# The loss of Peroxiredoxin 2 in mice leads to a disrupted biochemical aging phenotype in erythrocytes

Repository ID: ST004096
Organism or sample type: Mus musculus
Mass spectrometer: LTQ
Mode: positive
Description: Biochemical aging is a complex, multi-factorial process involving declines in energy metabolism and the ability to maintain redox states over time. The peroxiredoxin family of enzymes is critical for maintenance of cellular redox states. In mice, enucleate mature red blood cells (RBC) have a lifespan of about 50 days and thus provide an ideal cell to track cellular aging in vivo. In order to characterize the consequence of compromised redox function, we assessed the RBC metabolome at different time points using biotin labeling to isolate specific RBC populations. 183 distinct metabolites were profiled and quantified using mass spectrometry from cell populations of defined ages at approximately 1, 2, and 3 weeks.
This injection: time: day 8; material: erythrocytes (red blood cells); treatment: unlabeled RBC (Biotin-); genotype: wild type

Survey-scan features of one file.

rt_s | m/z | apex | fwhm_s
213 | 199.0 | 6.8e6 | 2
213 | 203.0 | 1.7e6 | 2
213 | 377.6 | 4.5e5 | 2
213 | 378.6 | 2.6e5 | 2
213 | 239.9 | 1.5e5 | 2
213 | 377.0 | 1.1e5 | 4
213 | 360.7 | 9.8e4 | 2
213 | 579.0 | 9.7e4 | 2
213 | 136.2 | 9.4e4 | 6
214 | 180.2 | 7.6e5 | 2
214 | 135.2 | 4.7e5 | 4
214 | 382.9 | 1.6e5 | 2
214 | 376.5 | 1.3e5 | 2
214 | 446.0 | 1.1e5 | 3
214 | 423.1 | 8.2e4 | 2
214 | 202.1 | 1.7e5 | 3
218 | 173.0 | 1.4e5 | 83
218 | 190.0 | 9.1e4 | 3
219 | 124.1 | 8.1e4 | 73
226 | 315.9 | 9.4e4 | 2
227 | 150.1 | 1.0e5 | 22
235 | 361.1 | 1.3e5 | 2
235 | 206.1 | 1.2e5 | 2
236 | 288.2 | 4.4e6 | 2
239 | 186.1 | 8.6e4 | 36
243 | 555.4 | 8.1e4 | 2
245 | 577.5 | 1.1e5 | 2
247 | 599.3 | 8.6e4 | 2
249 | 621.5 | 9.9e4 | 2
251 | 213.0 | 4.9e5 | 2
251 | 195.9 | 1.6e5 | 56
251 | 254.0 | 1.4e5 | 2
251 | 643.5 | 1.0e5 | 1
251 | 211.9 | 1.8e6 | 2
251 | 195.1 | 3.9e5 | 2
251 | 217.1 | 1.1e5 | 2
253 | 278.2 | 1.2e7 | 2
253 | 591.0 | 1.1e5 | 2
254 | 464.4 | 1.2e5 | 2
254 | 687.4 | 8.6e4 | 2
256 | 709.5 | 9.7e4 | 2
256 | 666.2 | 2.8e5 | 2
256 | 479.1 | 1.7e5 | 2
257 | 493.8 | 2.1e5 | 2
258 | 302.2 | 1.2e5 | 2
259 | 508.5 | 2.4e5 | 2
260 | 523.2 | 2.4e5 | 2
260 | 314.2 | 1.4e5 | 2
261 | 537.8 | 2.5e5 | 2
263 | 552.5 | 2.4e5 | 2
264 | 567.2 | 2.1e5 | 2
265 | 582.0 | 1.6e5 | 3
266 | 596.6 | 1.4e5 | 2
267 | 611.0 | 8.3e4 | 1
274 | 226.0 | 1.3e6 | 2
274 | 227.0 | 4.1e5 | 2
274 | 209.1 | 1.7e5 | 2
274 | 231.1 | 1.0e5 | 2
275 | 268.0 | 8.6e4 | 2
275 | 316.3 | 6.3e5 | 2
276 | 390.0 | 2.0e5 | 2
276 | 389.0 | 1.7e5 | 2
276 | 514.1 | 8.5e5 | 2
276 | 388.0 | 8.1e4 | 2
277 | 330.9 | 2.5e5 | 2
277 | 332.0 | 1.7e5 | 2
277 | 333.0 | 1.1e5 | 2
277 | 314.1 | 8.7e4 | 2
279 | 615.2 | 5.6e5 | 2
281 | 223.0 | 4.8e5 | 2
282 | 694.2 | 8.7e4 | 2
282 | 558.9 | 8.1e4 | 2
283 | 567.8 | 1.1e5 | 2
283 | 576.6 | 1.5e5 | 2
283 | 577.6 | 9.9e4 | 2
283 | 716.1 | 9.7e4 | 1
284 | 585.4 | 2.4e5 | 2
284 | 727.2 | 1.0e5 | 2
284 | 440.2 | 8.3e4 | 3
284 | 594.2 | 2.4e5 | 2
284 | 595.3 | 1.5e5 | 3
284 | 749.2 | 1.3e5 | 2
285 | 603.0 | 2.1e5 | 2
285 | 760.2 | 1.2e5 | 2
285 | 484.2 | 1.0e5 | 2
285 | 611.8 | 3.4e5 | 2
286 | 629.4 | 4.3e5 | 2
286 | 620.6 | 4.2e5 | 2
286 | 782.2 | 1.4e5 | 2
286 | 771.2 | 1.4e5 | 2
286 | 626.0 | 1.2e5 | 2
286 | 617.1 | 8.7e4 | 2
286 | 646.9 | 2.1e5 | 2
286 | 528.3 | 1.4e5 | 2
286 | 793.2 | 1.3e5 | 2
286 | 634.7 | 1.2e5 | 2
286 | 535.6 | 1.0e5 | 2
286 | 631.4 | 9.9e4 | 2
286 | 647.1 | 4.8e5 | 3
286 | 638.3 | 4.3e5 | 2
286 | 542.2 | 1.5e5 | 2
286 | 543.1 | 1.4e5 | 1
286 | 643.6 | 1.2e5 | 2
286 | 652.2 | 9.3e4 | 2
287 | 655.9 | 4.6e5 | 2
287 | 549.6 | 2.7e5 | 2
287 | 804.2 | 1.5e5 | 2
287 | 815.1 | 1.4e5 | 2
287 | 188.1 | 1.1e5 | 2
287 | 171.1 | 9.5e4 | 3
287 | 664.7 | 5.0e5 | 1
287 | 556.9 | 3.4e5 | 2
287 | 826.3 | 1.8e5 | 2
287 | 661.2 | 1.8e5 | 2
287 | 652.6 | 1.5e5 | 2
287 | 158.2 | 1.0e5 | 2
287 | 650.5 | 9.6e4 | 3
287 | 654.2 | 8.6e4 | 2
287 | 546.9 | 8.4e4 | 1
288 | 673.5 | 4.6e5 | 2
288 | 564.3 | 4.2e5 | 2
288 | 557.8 | 2.5e5 | 2
288 | 666.5 | 1.7e5 | 2
288 | 675.3 | 1.7e5 | 3
288 | 670.0 | 1.6e5 | 2
288 | 678.9 | 1.5e5 | 2
288 | 837.2 | 1.3e5 | 2
288 | 838.1 | 1.2e5 | 2
288 | 566.2 | 9.6e4 | 2
288 | 682.3 | 5.4e5 | 2
288 | 571.7 | 4.6e5 | 2
288 | 244.2 | 1.4e5 | 2
288 | 680.6 | 1.3e5 | 2
288 | 568.8 | 1.0e5 | 2
288 | 579.0 | 7.0e5 | 1
288 | 699.9 | 7.0e5 | 2
288 | 586.4 | 6.5e5 | 2
288 | 691.1 | 5.4e5 | 2
288 | 692.0 | 4.0e5 | 2
288 | 684.1 | 2.4e5 | 2
288 | 687.7 | 2.4e5 | 2
288 | 580.6 | 2.2e5 | 2
288 | 255.9 | 1.8e5 | 2
288 | 583.5 | 1.7e5 | 2
288 | 871.4 | 1.5e5 | 2
288 | 689.6 | 9.4e4 | 2
288 | 577.7 | 8.8e4 | 1
288 | 576.7 | 8.2e4 | 2
289 | 616.2 | 2.1e6 | 2
289 | 593.7 | 5.7e5 | 2
289 | 708.7 | 5.5e5 | 1
289 | 594.5 | 4.5e5 | 2
289 | 709.7 | 4.3e5 | 2
289 | 614.2 | 2.1e5 | 2
289 | 696.4 | 1.9e5 | 2
289 | 588.2 | 1.7e5 | 2
289 | 705.2 | 1.4e5 | 2
289 | 861.9 | 8.3e4 | 2
289 | 717.5 | 5.6e5 | 1
289 | 601.0 | 4.5e5 | 2
289 | 722.8 | 2.0e5 | 2
289 | 714.1 | 1.8e5 | 2
289 | 892.2 | 1.5e5 | 2
289 | 448.0 | 1.4e5 | 2
289 | 598.1 | 1.4e5 | 2
289 | 591.3 | 1.4e5 | 2
289 | 903.3 | 1.3e5 | 2
289 | 707.1 | 1.3e5 | 2
290 | 726.3 | 6.6e5 | 2
290 | 608.3 | 6.2e5 | 2
290 | 735.1 | 5.7e5 | 2
290 | 615.5 | 4.6e5 | 3
290 | 609.1 | 4.0e5 | 2
290 | 736.9 | 2.0e5 | 2
290 | 731.5 | 1.7e5 | 2
290 | 914.4 | 1.5e5 | 1
290 | 904.4 | 1.2e5 | 1
290 | 605.4 | 1.1e5 | 2
290 | 607.1 | 9.3e4 | 2
290 | 606.1 | 9.1e4 | 2
290 | 625.1 | 8.8e4 | 5
290 | 623.0 | 6.0e5 | 2
290 | 744.0 | 5.0e5 | 2
290 | 627.4 | 2.2e5 | 1
290 | 620.1 | 2.2e5 | 2
290 | 624.7 | 2.0e5 | 2
290 | 638.8 | 1.6e5 | 2
290 | 631.9 | 1.3e5 | 2
290 | 740.4 | 1.0e5 | 2
290 | 630.3 | 6.7e5 | 2
290 | 752.8 | 5.0e5 | 2
290 | 761.5 | 4.0e5 | 2
290 | 555.6 | 3.3e5 | 1
290 | 634.9 | 1.9e5 | 2
290 | 549.2 | 1.5e5 | 2
290 | 556.9 | 9.0e4 | 2
290 | 228.2 | 8.9e4 | 2
291 | 652.4 | 6.3e5 | 2
291 | 659.7 | 4.5e5 | 2
291 | 787.9 | 3.5e5 | 2
